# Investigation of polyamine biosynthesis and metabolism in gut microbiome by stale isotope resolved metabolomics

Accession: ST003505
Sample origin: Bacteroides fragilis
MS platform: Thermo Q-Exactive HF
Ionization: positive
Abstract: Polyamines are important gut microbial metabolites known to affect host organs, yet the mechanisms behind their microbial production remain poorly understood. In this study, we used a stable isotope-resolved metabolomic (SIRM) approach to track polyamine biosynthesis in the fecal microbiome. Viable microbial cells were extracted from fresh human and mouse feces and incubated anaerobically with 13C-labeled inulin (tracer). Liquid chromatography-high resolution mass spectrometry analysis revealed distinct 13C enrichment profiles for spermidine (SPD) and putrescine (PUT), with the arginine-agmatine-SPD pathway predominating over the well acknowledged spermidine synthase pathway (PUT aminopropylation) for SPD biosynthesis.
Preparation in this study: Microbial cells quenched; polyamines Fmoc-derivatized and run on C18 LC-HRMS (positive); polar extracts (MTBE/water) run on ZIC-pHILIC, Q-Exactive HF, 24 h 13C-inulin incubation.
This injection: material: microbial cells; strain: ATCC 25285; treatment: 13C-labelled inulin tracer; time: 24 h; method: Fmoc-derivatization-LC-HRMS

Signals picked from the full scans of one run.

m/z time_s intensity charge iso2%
455.352 597 8.8e5 - -
102.092 597 1.4e6 - -
375.168 597 8.5e5 - -
684.344 598 8.4e5 - -
390.637 599 3.8e6 - -
302.269 599 1.9e6 1 -
586.289 599 8.1e5 - -
234.068 600 2.3e6 - -
481.233 600 8.6e5 - -
133.106 600 5.8e6 - -
683.342 600 1.6e6 - -
389.183 601 1.9e6 - -
407.128 601 1.2e6 - -
410.399 601 1.0e6 1 -
196.562 601 9.6e5 - -
258.243 602 2.4e6 1 -
205.568 602 1.5e6 - -
297.083 602 1.4e6 - -
373.105 602 1.2e6 1 -
299.258 602 1.1e6 - -
304.869 602 8.3e5 - -
88.024 602 9.0e5 - -
351.123 603 5.3e6 1 -
281.248 603 8.3e5 - -
173.045 603 2.9e6 1 -
214.056 603 1.9e6 - -
209.588 603 1.3e6 - -
391.139 604 1.3e6 - -
598.291 604 1.1e6 1 -
130.086 605 8.4e6 - -
90.526 605 6.4e6 - -
217.577 605 3.2e6 - -
512.468 605 1.6e6 1 -
90.056 605 1.3e6 - -
433.144 605 8.2e5 - -
268.133 605 7.8e5 1 -
88.024 605 1.1e6 - -
179.078 606 1.1e6 - -
86.097 606 8.7e6 - -
113.964 607 2.2e6 - -
543.435 608 8.3e5 - -
82.538 609 1.9e6 - -
467.254 609 1.1e6 1 -
443.207 609 1.0e6 1 -
88.024 610 8.3e5 - -
79.019 610 1.6e6 - -
308.222 610 1.4e6 - -
179.082 611 1.6e6 - -
200.201 613 3.4e6 1 -
104.071 614 8.2e5 - -
584.452 615 2.4e6 1 10
457.368 615 1.7e6 - -
439.357 615 1.0e6 1 -
281.139 615 8.7e5 - -
439.166 615 7.3e6 1 6
193.101 615 1.1e6 - -
482.650 615 1.0e6 - -
926.346 615 9.0e5 - -
98.513 618 6.2e6 - -
416.233 618 3.2e6 1 6
89.043 618 1.1e6 - -
882.320 619 9.6e5 1 29
113.964 619 2.8e6 - -
204.059 619 1.6e6 2 -
350.119 619 7.9e5 - -
386.161 620 1.0e6 - -
106.069 620 1.2e6 - -
118.065 621 1.7e6 1 -
136.076 621 1.6e6 1 -
390.058 621 1.4e6 - -
208.562 621 1.1e6 - -
566.442 622 9.1e5 1 -
121.065 624 7.3e6 - -
110.020 624 3.7e6 - -
82.538 624 2.5e6 - -
81.521 624 1.4e6 - -
146.118 624 9.2e5 1 27
417.296 624 3.2e6 1 17
123.041 624 1.3e6 1 18
456.441 624 1.2e6 1 -
309.206 624 8.2e5 1 -
196.152 624 7.9e5 - -
99.532 625 8.6e6 - -
98.512 625 7.1e6 - -
125.986 625 2.0e6 - -
167.013 625 1.3e6 - -
97.992 625 1.0e6 - -
209.060 625 1.0e6 - -
673.266 626 1.7e6 1 -
113.964 627 3.3e6 - -
98.512 627 6.9e6 - -
342.249 627 1.1e6 - -
121.065 629 7.7e6 - -
690.317 629 2.2e6 1 15
255.232 629 1.4e6 1 -
143.997 629 1.3e6 - -
184.112 629 9.0e5 - -
468.213 629 7.8e5 1 -
237.221 630 9.8e5 - -
327.078 633 1.2e6 1 -
